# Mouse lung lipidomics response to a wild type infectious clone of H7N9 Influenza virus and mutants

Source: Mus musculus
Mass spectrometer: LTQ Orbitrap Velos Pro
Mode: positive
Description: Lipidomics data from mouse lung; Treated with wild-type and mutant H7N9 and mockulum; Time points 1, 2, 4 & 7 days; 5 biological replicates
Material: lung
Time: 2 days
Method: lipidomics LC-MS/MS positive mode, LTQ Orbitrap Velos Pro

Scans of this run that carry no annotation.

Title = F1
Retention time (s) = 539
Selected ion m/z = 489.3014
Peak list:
319.1080 2.5
320.1109 7.7
321.1137 8.4
375.1696 11.5
376.1736 62.3
377.1766 100.0
432.2347 9.5
433.2386 37.1

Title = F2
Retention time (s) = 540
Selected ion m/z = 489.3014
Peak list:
376.1702 7.5
377.1752 12.3
431.4073 2.4
432.2682 29.2
433.2115 100.0
433.8352 4.0

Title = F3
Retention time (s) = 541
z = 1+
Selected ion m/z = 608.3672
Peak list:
311.2127 12.4
423.3583 23.7
439.5152 12.0
465.3868 33.4
487.4787 17.4
507.3090 16.8
510.5273 31.9
520.4160 12.9
533.8829 11.4
550.4680 27.2
552.3168 38.8
553.1508 14.9
563.3494 53.2
566.1207 11.5
568.2482 11.3
575.0598 14.7
590.5134 100.0
591.5117 55.3

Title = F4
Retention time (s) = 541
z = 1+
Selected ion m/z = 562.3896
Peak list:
112.1120 4.5
157.0878 4.9
184.0724 10.2
228.9364 5.3
319.1060 11.9
375.1703 100.0
431.2302 16.9
473.7906 5.0

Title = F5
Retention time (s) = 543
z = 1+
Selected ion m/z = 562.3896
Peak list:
431.3350 5.5
449.2069 3.4
470.3744 2.5
475.3520 2.3
487.3307 100.0
489.4906 5.4
506.2681 2.2
517.3484 24.8
526.8667 2.1
544.3123 20.0
545.3092 5.5

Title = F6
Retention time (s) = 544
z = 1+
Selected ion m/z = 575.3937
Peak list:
319.3329 5.7
357.1819 6.8
403.3738 5.8
432.2609 13.8
471.4260 7.8
477.4292 9.3
487.3806 13.0
488.3781 100.0
492.5547 9.0
502.3398 6.3
512.4142 19.6
515.1904 10.0
517.2615 12.5
529.8029 16.1
530.4894 41.1
533.4880 13.3
557.5999 18.3
558.9501 10.2

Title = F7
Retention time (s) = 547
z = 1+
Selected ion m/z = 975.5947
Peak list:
320.2094 7.0
375.2480 33.6
376.1904 49.1
377.1761 15.6
431.1846 20.3
432.2240 34.7
433.3652 15.5
434.0506 5.0
487.2886 54.8
488.3762 100.0
489.3535 34.1
531.2468 3.6
692.0402 4.4
888.5172 3.9
904.1327 3.4
917.4773 5.3
919.5281 8.3
957.3921 12.6

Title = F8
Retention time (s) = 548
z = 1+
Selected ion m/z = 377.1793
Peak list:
119.0850 2.8
263.0456 14.0
264.0490 43.3
265.0512 50.5
284.2924 2.5
319.1078 5.0
320.1118 42.6
321.1143 100.0
377.1776 49.5

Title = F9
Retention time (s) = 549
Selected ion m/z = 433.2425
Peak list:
98.9838 100.0
149.0219 2.9
186.9940 2.4
208.9517 20.4
210.9492 29.2
244.9962 4.3
320.1112 9.0
320.9184 4.7
321.1129 11.7
375.1638 2.9
376.1729 14.8
377.0893 6.3
377.1766 47.2
404.2365 2.1
431.2170 2.6

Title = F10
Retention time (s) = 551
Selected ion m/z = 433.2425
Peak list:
141.1832 3.1
209.0581 2.1
210.8845 2.2
275.2037 4.7
289.1129 4.4
320.9215 16.0
322.9349 12.8
375.2393 3.1
376.2085 29.6
377.1784 100.0
378.2234 3.1
415.3751 5.2

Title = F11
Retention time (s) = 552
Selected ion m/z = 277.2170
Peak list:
135.0325 42.5
137.0908 12.7
149.1588 38.0
161.1429 13.6
165.0870 31.0
177.2002 18.5
179.0584 53.5
195.1815 13.9
203.1176 84.8
207.1216 29.3
221.1143 61.1
231.2331 37.9
233.0333 11.5
235.1227 33.2
241.2320 33.2
249.0891 18.6
259.1668 100.0
260.1423 12.1

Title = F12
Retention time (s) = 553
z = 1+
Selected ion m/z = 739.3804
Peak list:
253.1719 25.7
351.1964 29.6
480.0553 26.6
545.5443 29.9
553.5140 31.8
554.5967 53.1
571.4189 21.7
619.1179 27.2
624.8728 21.4
641.6338 100.0
648.1134 24.8
652.3698 39.0
679.3109 45.2
680.3269 29.9
681.8323 21.3
696.2074 27.2
721.4694 70.8
722.5997 97.6

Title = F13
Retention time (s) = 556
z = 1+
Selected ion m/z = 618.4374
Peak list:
132.0136 48.6
335.3128 8.7
455.3382 8.2
463.2333 7.2
487.2680 9.9
519.3371 13.2
545.3706 11.2
546.5093 25.2
555.3242 24.3
558.5027 7.8
559.3718 7.9
560.3501 100.0
572.7404 8.1
573.5037 96.2
574.5032 9.0
583.4864 10.4
600.3676 59.7
601.4541 38.3

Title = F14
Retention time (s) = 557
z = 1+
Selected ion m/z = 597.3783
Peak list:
398.2874 21.3
426.1908 20.7
454.4114 32.6
465.3531 19.3
507.1225 16.0
520.3410 17.1
523.4881 23.3
524.2994 35.6
534.2554 31.8
537.2839 38.5
539.0860 19.2
541.2561 48.2
552.3591 100.0
561.3775 23.7
567.3278 16.7
570.9973 19.8
579.3575 55.5
580.2993 45.8

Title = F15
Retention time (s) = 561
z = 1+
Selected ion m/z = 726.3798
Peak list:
350.7669 25.3
420.3032 26.3
480.9799 24.5
532.2954 27.6
541.5804 39.8
554.9365 24.4
628.5748 95.1
629.3065 25.8
639.6388 45.8
655.4061 50.0
663.4553 25.7
666.1952 40.1
681.4652 35.7
688.3887 61.2
690.5077 73.1
708.6389 100.0
709.5201 25.7
724.4965 43.1

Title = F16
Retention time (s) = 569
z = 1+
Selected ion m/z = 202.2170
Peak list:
113.1114 6.9
129.9357 3.0
142.0734 85.4
158.1230 4.7
159.0874 3.3
160.0321 15.8
160.9932 28.5
162.0454 16.5
185.1510 100.0

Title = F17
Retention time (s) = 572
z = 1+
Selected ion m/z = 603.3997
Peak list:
287.3339 4.0
545.4401 100.0
546.4014 14.6
585.9616 12.4

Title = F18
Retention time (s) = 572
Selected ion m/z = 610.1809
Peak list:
149.0441 12.0
221.0832 20.1
239.0934 11.0
266.9975 2.5
281.0495 11.2
285.0083 16.2
299.0603 14.9
344.9756 2.5
355.0680 100.0
400.9816 8.0
415.0339 9.6
418.9923 4.4
425.3251 4.9
481.1722 3.1
489.0518 2.4

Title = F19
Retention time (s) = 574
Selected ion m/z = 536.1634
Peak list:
149.0440 47.5
167.0547 9.4
221.0832 15.4
223.0618 7.6
239.0942 4.9
281.0497 83.3
299.0603 100.0
326.9616 3.8
341.0161 7.5
344.9743 12.6
359.0269 17.1
378.1784 7.2
415.0346 61.1
433.2389 6.0
434.2419 14.1
435.2436 3.7
490.3022 9.0
503.1057 10.8

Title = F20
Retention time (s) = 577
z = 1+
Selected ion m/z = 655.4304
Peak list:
341.3739 10.4
461.3137 36.1
470.4398 20.4
533.9537 5.3
543.3244 10.2
545.3242 33.0
557.8513 7.4
567.2971 9.1
581.6262 9.4
593.3364 6.1
595.2604 9.8
597.3468 31.7
599.3396 100.0
607.2649 5.4
609.5736 5.4
611.2956 8.4
637.4099 35.0
638.4700 8.2

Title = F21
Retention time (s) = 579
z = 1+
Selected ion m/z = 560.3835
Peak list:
152.9212 16.1
166.9256 20.9
184.0456 15.5
220.9286 16.0
395.1875 22.0
440.4234 26.0
443.4081 41.5
456.1148 20.0
461.2290 100.0
462.0588 30.7
483.4197 21.2
487.4966 85.6
497.3822 39.9
504.0426 18.6
515.4119 19.0
525.2558 21.7
542.3655 70.5
543.4204 37.3

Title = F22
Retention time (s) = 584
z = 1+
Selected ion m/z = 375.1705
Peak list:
263.0456 49.9
319.1081 100.0
375.1706 51.6

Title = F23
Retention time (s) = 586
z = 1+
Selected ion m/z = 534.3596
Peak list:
169.8397 3.3
283.0221 3.4
348.8284 3.8
375.1722 14.0
376.1740 73.5
377.1766 100.0
413.6973 3.3
415.8651 3.7
431.1575 3.2
431.2332 5.2
432.2353 39.7
433.2385 96.7
469.7936 3.3
474.8674 19.1
488.2982 5.3
489.3020 35.5
492.8880 3.6
534.3554 8.6

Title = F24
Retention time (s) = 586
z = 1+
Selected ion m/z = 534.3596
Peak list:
431.2748 3.1
432.2749 14.4
433.2696 19.1
487.4105 4.7
488.3450 50.6
489.3413 100.0

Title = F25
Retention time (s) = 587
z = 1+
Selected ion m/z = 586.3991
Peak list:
284.1155 4.7
362.2847 6.8
375.2648 6.8
431.3106 15.9
487.3964 100.0
488.4452 7.2
523.4237 20.0
525.3522 7.4
526.3289 29.3
527.3510 6.2
530.1046 4.7
541.2803 21.9
542.3783 5.6
545.3478 16.1
554.4634 4.8
568.4854 22.2
569.5179 44.8
570.4572 4.7

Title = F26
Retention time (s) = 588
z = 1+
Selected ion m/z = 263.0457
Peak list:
113.1028 7.2
141.0681 6.0
147.1329 6.2
163.1573 5.5
175.0907 3.8
183.1322 4.6
203.0476 10.1
204.1669 5.3
205.1413 6.1
207.1465 10.5
217.1251 5.5
217.7643 3.7
219.1066 17.6
227.2513 6.4
235.2714 8.6
244.2702 9.4
245.2101 100.0
246.0957 5.8

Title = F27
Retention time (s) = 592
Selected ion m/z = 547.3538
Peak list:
362.3048 31.7
405.3503 11.8
442.3267 9.2
449.2921 4.1
459.3727 4.7
460.3126 5.6
465.0979 4.0
484.3615 6.9
487.3805 24.0
488.3982 8.6
489.3503 8.8
491.3646 6.4
502.2786 99.1
511.0830 4.6
515.2830 6.1
529.3758 85.3
530.3802 100.0
531.3074 5.1

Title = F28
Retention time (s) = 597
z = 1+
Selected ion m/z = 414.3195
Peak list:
103.1391 8.3
137.1247 10.1
145.0591 24.7
193.2366 26.0
211.1655 56.0
217.2251 12.3
235.2244 14.1
269.2181 10.1
325.2954 10.3
327.0414 9.5
337.1599 15.3
351.2804 59.1
355.2692 40.4
369.2936 100.0
386.3509 8.7
396.2189 27.3
397.2995 60.9
414.3236 69.0

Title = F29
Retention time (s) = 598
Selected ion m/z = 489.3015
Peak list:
320.1120 8.0
321.1144 7.5
375.1683 11.2
376.1738 60.1
377.1769 100.0
391.4002 2.4
432.2336 9.8
433.2394 34.3

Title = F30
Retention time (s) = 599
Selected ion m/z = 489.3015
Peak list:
376.1913 7.4
377.1608 13.2
432.2800 30.3
433.2382 100.0
434.1343 2.3

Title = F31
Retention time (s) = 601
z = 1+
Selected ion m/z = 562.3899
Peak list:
184.0708 7.8
408.2649 6.7
432.2754 5.7
433.2114 8.9
449.3562 5.3
461.4395 11.0
470.3909 6.3
487.2812 87.5
488.7052 9.5
489.3936 15.9
492.4285 5.3
498.4196 5.9
499.3597 14.7
503.0500 10.7
506.3007 11.6
517.3931 100.0
544.3965 43.8
545.4124 61.8

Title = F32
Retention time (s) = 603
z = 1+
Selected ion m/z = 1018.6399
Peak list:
531.2766 54.2
532.3320 96.5
533.4754 17.2
644.8040 22.7
788.5460 26.1
846.7484 22.2
874.3291 17.3
893.4087 19.9
897.5227 19.3
898.9922 16.4
907.2347 18.4
933.5215 17.2
943.4097 28.2
956.7532 17.2
958.9846 18.1
959.9714 27.6
1000.6426 59.7
1001.8159 100.0

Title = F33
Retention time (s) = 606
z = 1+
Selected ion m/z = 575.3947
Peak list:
319.3401 14.3
357.2428 7.4
418.2812 6.5
432.3062 13.8
433.2373 8.9
445.2671 7.0
476.2234 7.2
477.4330 11.6
487.4796 10.3
488.4193 27.4
490.3243 7.8
501.4551 10.0
512.4833 8.1
517.4009 9.3
519.2819 8.6
530.3178 100.0
557.5505 27.3
558.2783 10.2

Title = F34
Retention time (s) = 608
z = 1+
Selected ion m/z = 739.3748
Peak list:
545.4358 23.6
554.6697 19.8
618.3273 12.6
635.1747 11.9
639.2216 11.9
641.5918 32.3
647.2382 12.2
652.2146 12.4
653.9817 10.0
663.7194 10.0
665.1855 13.7
667.2258 9.4
679.2828 10.9
704.4453 11.2
709.4023 12.3
721.3361 100.0
722.5063 25.8
730.4366 15.5

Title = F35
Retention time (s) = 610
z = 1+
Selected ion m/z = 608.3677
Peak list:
184.0671 19.5
267.2148 14.9
353.2227 16.0
423.4114 20.5
433.2368 28.3
465.4637 32.2
507.3297 16.1
510.4925 52.8
545.4182 29.8
548.3835 26.0
549.5148 30.2
552.5354 53.6
562.4604 16.1
563.2983 24.1
564.2391 26.4
576.3347 16.2
590.3305 100.0
591.3422 74.8

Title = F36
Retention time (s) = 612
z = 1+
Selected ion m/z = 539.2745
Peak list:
229.2407 3.9
265.1630 3.2
269.2608 4.2
282.1091 10.5
283.0550 9.5
284.0490 5.5
293.2272 12.0
311.2261 23.3
311.8753 4.0
385.2868 35.2
465.1789 4.1
476.3752 3.1
478.9287 3.2
506.1577 44.6
521.3170 40.3
522.1619 100.0
523.1010 3.9
531.1265 3.7

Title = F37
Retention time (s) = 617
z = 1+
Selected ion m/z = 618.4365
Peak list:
131.1116 8.0
132.0778 29.7
291.2185 11.7
485.3416 10.8
497.2695 7.4
519.4893 8.7
520.4453 12.1
545.4435 11.1
546.3755 21.0
555.3254 20.3
559.4531 15.8
560.4221 74.7
572.7527 8.3
573.4908 100.0
574.2853 9.0
576.2090 7.3
600.4369 48.1
601.4093 10.9

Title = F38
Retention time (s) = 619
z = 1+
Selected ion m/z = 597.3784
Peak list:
295.1923 14.8
386.2186 15.3
440.7861 16.1
454.4023 26.3
467.4156 15.4
494.8179 26.7
496.2913 27.7
509.5239 16.0
512.2947 16.5
515.0792 40.6
516.1058 18.3
537.2010 29.3
539.1881 16.4
552.3465 62.5
563.3987 18.6
567.0587 18.1
579.3777 100.0
580.4125 16.5

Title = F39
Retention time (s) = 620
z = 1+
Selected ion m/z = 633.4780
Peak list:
128.1063 22.7
146.1176 14.3
147.0520 8.2
149.0545 9.6
210.2621 9.2
300.0739 8.1
339.8109 9.4
352.0019 8.7
363.7320 9.1
439.9760 9.6
488.1607 38.7
501.0928 9.7
531.2071 22.5
543.2050 16.5
561.2250 90.8
574.1700 11.9
578.2228 9.9
588.2709 100.0

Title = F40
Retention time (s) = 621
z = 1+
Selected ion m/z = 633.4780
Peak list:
512.7214 5.7
520.3098 3.9
535.5768 5.9
545.4171 6.2
547.2658 5.1
559.3019 6.0
565.4424 3.7
566.7084 3.9
571.3463 3.9
574.2676 4.0
575.4911 6.8
588.3337 100.0
589.4344 15.0
603.3616 3.7
615.4106 28.2
616.1038 4.7
616.9431 5.8
617.6155 7.0

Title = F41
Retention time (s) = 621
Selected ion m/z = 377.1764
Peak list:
263.0453 11.9
264.0487 38.3
265.0509 45.9
319.1085 4.0
320.1111 41.0
321.1137 100.0
377.1767 53.4

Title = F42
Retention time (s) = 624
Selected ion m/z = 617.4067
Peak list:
131.0188 4.1
332.2484 2.9
459.4050 2.4
477.2454 2.9
503.5561 3.5
519.4946 7.5
529.2824 3.8
530.3412 6.0
532.2841 5.4
545.4442 30.5
557.2222 6.1
558.7357 4.9
559.4319 100.0
560.1464 3.0
561.5219 4.5
599.3491 17.0
600.3613 16.3
607.9357 2.5

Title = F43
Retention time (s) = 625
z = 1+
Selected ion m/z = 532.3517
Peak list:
319.1078 4.1
375.1705 100.0
431.2328 78.8
487.2948 28.1
532.3516 5.2

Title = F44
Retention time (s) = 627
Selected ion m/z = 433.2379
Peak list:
98.9837 100.0
149.0217 4.1
208.9520 22.1
210.9486 30.5
244.9948 2.1
320.1128 6.8
320.9171 6.3
321.1127 10.1
322.9177 4.5
375.1610 3.6
376.1727 17.5
377.0955 2.5
377.1765 50.6

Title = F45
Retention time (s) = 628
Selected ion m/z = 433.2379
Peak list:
127.1135 2.2
141.1420 2.7
279.2034 2.1
289.1410 2.4
318.9947 3.3
321.0211 12.1
323.0096 9.2
375.3534 3.1
376.2073 31.9
377.2059 100.0
378.2220 3.1
415.3437 4.1
416.2899 2.1

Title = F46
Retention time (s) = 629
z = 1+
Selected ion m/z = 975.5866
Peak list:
263.1535 5.7
319.1277 12.9
320.1531 5.9
375.2239 64.9
376.2638 55.3
377.2319 15.8
431.3668 20.0
432.2659 40.9
433.3998 23.6
453.3767 3.9
486.7546 4.5
487.3941 56.6
488.3818 100.0
489.3687 60.4
692.3596 8.7
853.2087 6.2
919.5042 4.9
957.3833 11.8

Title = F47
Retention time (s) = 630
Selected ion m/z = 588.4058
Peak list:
458.9654 18.1
487.3739 65.8
488.3954 80.5
489.3518 59.6
490.4483 24.5
526.2626 28.0
527.3286 46.1
528.3151 22.3
529.2620 34.3
531.3345 43.6
532.3051 36.0
543.3552 80.7
544.2825 18.8
545.2454 22.7
547.1810 31.9
570.3923 100.0
571.5029 45.9
579.6442 24.3

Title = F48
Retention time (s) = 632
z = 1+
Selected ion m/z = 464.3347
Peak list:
121.1373 4.5
131.0142 3.5
145.0027 6.1
159.0927 4.5
203.1047 4.0
217.2210 5.3
243.1846 14.3
297.2050 12.2
298.1021 16.1
387.2437 4.3
401.2957 5.3
407.0125 3.8
408.1805 100.0
409.2651 8.3
419.3142 15.8
446.2770 15.5
447.2005 42.4
464.3356 65.2

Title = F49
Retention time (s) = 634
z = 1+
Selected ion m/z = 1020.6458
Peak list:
462.3582 48.3
490.4771 68.9
533.4506 74.9
653.3783 39.4
835.6494 36.2
884.7167 36.0
915.3634 41.7
933.9050 54.2
934.6718 47.1
936.5492 34.4
939.2312 35.6
977.6725 45.3
979.6188 50.6
984.4371 36.5
990.6406 81.7
1002.2257 100.0
1003.0117 44.7
1003.6741 49.3

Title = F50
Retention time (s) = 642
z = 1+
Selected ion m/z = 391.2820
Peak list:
113.0466 34.4
148.9672 100.0
166.9451 18.6
260.9782 19.8
279.0728 95.4
279.9042 2.0
335.1152 11.1
346.3676 2.2
373.3553 5.6

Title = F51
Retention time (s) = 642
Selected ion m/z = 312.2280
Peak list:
98.9838 100.0
116.1396 2.7
155.0458 17.7
179.2149 2.6
195.8772 2.6
199.0125 2.9
211.1071 12.0
221.9426 2.8
279.7645 2.8
284.2934 17.2
290.2602 2.8

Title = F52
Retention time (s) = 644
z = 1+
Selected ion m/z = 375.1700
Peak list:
263.0454 49.0
319.1079 100.0
375.1703 50.2

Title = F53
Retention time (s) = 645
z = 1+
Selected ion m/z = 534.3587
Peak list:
121.1634 3.9
158.2071 4.2
162.8351 4.3
173.1007 3.8
253.9075 3.7
263.0386 6.7
319.1143 5.4
375.1675 19.5
376.1731 79.5
377.1766 93.9
431.2184 5.8
432.2356 42.9
433.2380 100.0
435.1161 4.2
472.2807 4.6
474.8678 5.4
489.3021 42.9
534.3547 7.5

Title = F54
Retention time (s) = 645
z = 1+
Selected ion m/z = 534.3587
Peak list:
431.2026 2.1
432.2785 12.8
433.2698 19.9
487.5015 3.7
488.3749 39.3
489.3312 100.0
490.3132 2.0

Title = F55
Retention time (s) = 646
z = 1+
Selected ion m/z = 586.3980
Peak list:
201.1232 5.2
245.1419 5.3
265.1617 3.4
289.3081 3.5
431.2806 7.2
435.3603 16.0
487.2628 74.7
488.4783 5.1
511.3959 5.0
523.4072 9.9
526.2007 26.3
527.3585 6.1
528.2859 4.2
541.4409 16.0
545.1605 6.0
551.4479 5.0
568.3596 20.3
569.4688 100.0

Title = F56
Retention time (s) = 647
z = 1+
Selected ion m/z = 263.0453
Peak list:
107.1204 3.2
123.1127 7.2
134.9070 4.1
137.0565 5.7
153.1391 6.6
166.1031 4.9
175.1699 10.1
177.0784 4.5
185.0415 3.1
191.0276 3.0
205.1227 22.4
216.2038 5.1
217.0931 10.6
219.2625 3.5
220.9795 6.6
226.9748 6.5
245.2689 100.0
246.1572 10.3

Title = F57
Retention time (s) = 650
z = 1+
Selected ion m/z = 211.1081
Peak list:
99.0724 14.2
109.0670 8.7
112.9706 3.4
123.0568 5.9
135.0413 5.7
139.1471 5.1
141.0984 4.4
147.1383 4.7
151.1300 25.6
153.1208 6.2
155.0573 35.3
165.1458 29.7
169.0749 17.0
169.9107 3.4
179.0995 6.7
183.0909 5.7
193.1440 100.0
196.0278 3.9

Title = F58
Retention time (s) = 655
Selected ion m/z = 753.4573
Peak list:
267.2490 23.0
277.2128 5.4
311.2670 4.2
398.2861 4.6
443.1940 6.1
568.6505 10.2
624.4772 9.9
646.3584 6.6
655.5760 21.0
666.4165 6.7
668.1971 5.4
671.1390 6.2
693.3140 7.2
705.4625 9.9
717.5220 5.6
718.3964 5.5
735.4851 30.0
736.5485 100.0

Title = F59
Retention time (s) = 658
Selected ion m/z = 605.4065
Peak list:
265.3083 9.7
267.2926 3.6
321.3216 2.0
361.3105 10.6
505.2728 17.4
507.4605 2.8
542.4317 4.8
544.8479 2.7
545.5782 2.5
546.4864 22.4
547.3934 100.0
560.3286 11.1
587.4561 7.3
588.4684 10.3

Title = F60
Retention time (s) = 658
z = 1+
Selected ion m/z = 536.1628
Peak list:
147.0648 2.7
149.0442 58.4
167.0546 13.4
184.0716 2.7
221.0833 11.5
223.0624 9.6
225.0415 4.8
239.0937 6.6
281.0499 74.3
299.0605 100.0
326.9649 5.9
341.0168 9.0
344.9749 26.0
355.0698 2.9
359.0272 16.1
415.0348 40.3

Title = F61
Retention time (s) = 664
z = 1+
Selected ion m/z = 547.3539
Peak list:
288.1337 3.6
361.3546 4.0
362.3824 11.5
371.3577 2.6
442.3393 6.0
455.3635 3.9
460.3721 3.9
461.4116 3.0
486.2571 3.6
487.4003 7.6
489.3512 3.1
502.2596 34.5
504.5895 4.8
525.0226 3.9
529.3354 34.0
530.4167 100.0
531.4608 3.5
539.0198 2.1

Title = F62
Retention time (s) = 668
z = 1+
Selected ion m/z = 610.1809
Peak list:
149.0442 16.9
167.0547 2.6
221.0833 26.7
239.0933 12.3
266.9987 3.9
281.0499 14.1
285.0084 29.7
299.0607 20.7
344.9745 4.2
355.0682 100.0
400.9834 9.2
415.0345 9.4
418.9929 6.7
425.3243 4.4

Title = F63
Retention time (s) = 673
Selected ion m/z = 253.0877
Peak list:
137.0699 4.9
141.0931 3.6
147.0916 3.5
151.0394 7.0
155.0701 4.8
165.1808 5.4
167.1929 4.1
169.0266 8.7
180.9662 3.2
192.9556 11.7
194.9265 21.8
195.8958 6.6
207.2167 4.7
209.0827 5.6
210.9564 36.3
217.1636 19.0
235.1165 100.0
235.9955 7.4

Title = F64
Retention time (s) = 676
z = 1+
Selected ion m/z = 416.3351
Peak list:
85.1007 4.7
103.0554 6.4
144.9750 38.1
219.1790 21.7
237.2811 27.9
255.2519 15.8
269.3339 5.5
283.2488 7.9
335.3085 4.0
339.2259 63.7
340.1071 4.7
353.2759 22.2
356.2384 6.5
357.3131 100.0
358.2916 5.0
371.2634 36.2
398.3324 17.9
399.2627 12.9

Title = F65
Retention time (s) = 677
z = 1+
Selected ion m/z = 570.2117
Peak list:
175.0893 2.4
293.3384 5.9
311.2429 11.5
371.4203 2.6
385.2773 57.7
391.4387 5.9
398.3503 2.5
449.2903 13.4
450.1615 2.4
465.2997 14.7
483.3996 7.8
507.4194 10.5
510.4245 3.8
525.4805 18.9
538.3160 3.4
552.3361 100.0
553.5357 80.8
562.4691 2.6

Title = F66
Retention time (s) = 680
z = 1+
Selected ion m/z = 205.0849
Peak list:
99.1002 4.3
109.1130 8.3
111.0523 9.9
135.1331 14.0
145.0588 39.3
146.9659 17.5
149.0827 43.8
159.1931 2.6
162.1422 4.8
163.0490 15.8
163.9954 100.0
169.0991 12.8
182.0531 8.2
187.1223 70.6
188.0981 26.5

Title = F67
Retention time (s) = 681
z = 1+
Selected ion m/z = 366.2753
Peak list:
112.9308 7.1
115.0012 10.6
123.0799 11.7
167.1819 7.0
173.0784 5.9
180.0237 6.8
252.1158 5.9
267.1396 99.2
303.2161 12.1
305.9627 14.1
308.1363 13.5
309.1367 15.0
320.1872 10.9
321.1479 48.1
323.0163 11.7
330.2064 6.5
348.2358 100.0
349.2352 56.5

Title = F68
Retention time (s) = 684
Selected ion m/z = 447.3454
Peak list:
85.0506 16.5
99.1303 11.7
141.0550 61.4
148.9954 6.3
288.1601 6.4
289.0871 70.8
303.0774 3.5
307.2373 36.4
343.0264 3.9
384.3977 4.4
389.0452 3.9
391.1554 16.5
402.1569 7.1
411.3968 8.0
419.2818 5.7
429.3108 31.0
430.3914 14.7
431.1024 100.0

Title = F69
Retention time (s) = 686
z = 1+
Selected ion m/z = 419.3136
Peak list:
127.0568 75.6
149.0257 9.5
155.1406 4.0
183.0973 7.8
237.1429 3.8
265.2623 12.6
275.0780 100.0
293.1833 46.9
341.3252 5.4
356.2996 4.7
359.2401 12.1
361.2893 4.6
363.1993 9.6
374.0908 11.8
383.1442 4.1
401.2994 17.4
402.2675 7.0
410.8439 4.5

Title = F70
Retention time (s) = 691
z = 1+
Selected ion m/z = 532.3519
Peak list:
319.1079 4.5
375.1703 100.0
431.2325 75.9
487.2947 25.8
532.3515 4.9

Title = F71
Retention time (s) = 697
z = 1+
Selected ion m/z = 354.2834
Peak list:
103.0372 100.0
175.0694 71.2
267.0420 4.2
309.1952 5.7
319.3092 2.4
337.2230 29.1

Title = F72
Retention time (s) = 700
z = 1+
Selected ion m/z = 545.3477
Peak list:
203.2003 18.6
296.1736 21.2
306.2680 29.0
319.7409 16.2
324.2773 14.1
331.1837 17.2
332.3567 19.5
333.3566 26.4
346.2372 13.2
389.3312 29.1
393.2942 21.4
414.2612 18.7
426.3003 25.0
431.3347 22.1
442.2653 24.6
482.4002 62.9
500.3351 43.2
527.2692 100.0

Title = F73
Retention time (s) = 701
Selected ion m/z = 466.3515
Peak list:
121.1640 12.6
145.0527 12.4
161.1126 7.9
163.1204 9.1
171.0576 6.8
175.1802 6.8
189.2057 8.2
227.1905 7.3
245.2462 27.6
263.2438 10.5
269.2410 8.1
305.2519 10.3
389.4124 15.6
403.3325 30.0
407.3565 30.4
421.3434 100.0
448.3142 38.6
449.2094 35.0

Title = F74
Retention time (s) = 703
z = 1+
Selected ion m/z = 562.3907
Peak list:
133.0677 10.6
423.2775 14.1
451.3863 9.7
475.2657 18.6
487.4128 59.1
489.2928 10.6
499.3451 29.6
504.1944 15.5
506.5470 10.0
516.6058 23.1
517.2266 64.4
526.3876 11.5
527.4638 13.5
528.2977 15.5
532.3897 10.4
544.4344 100.0
545.3499 47.6
553.7431 14.1
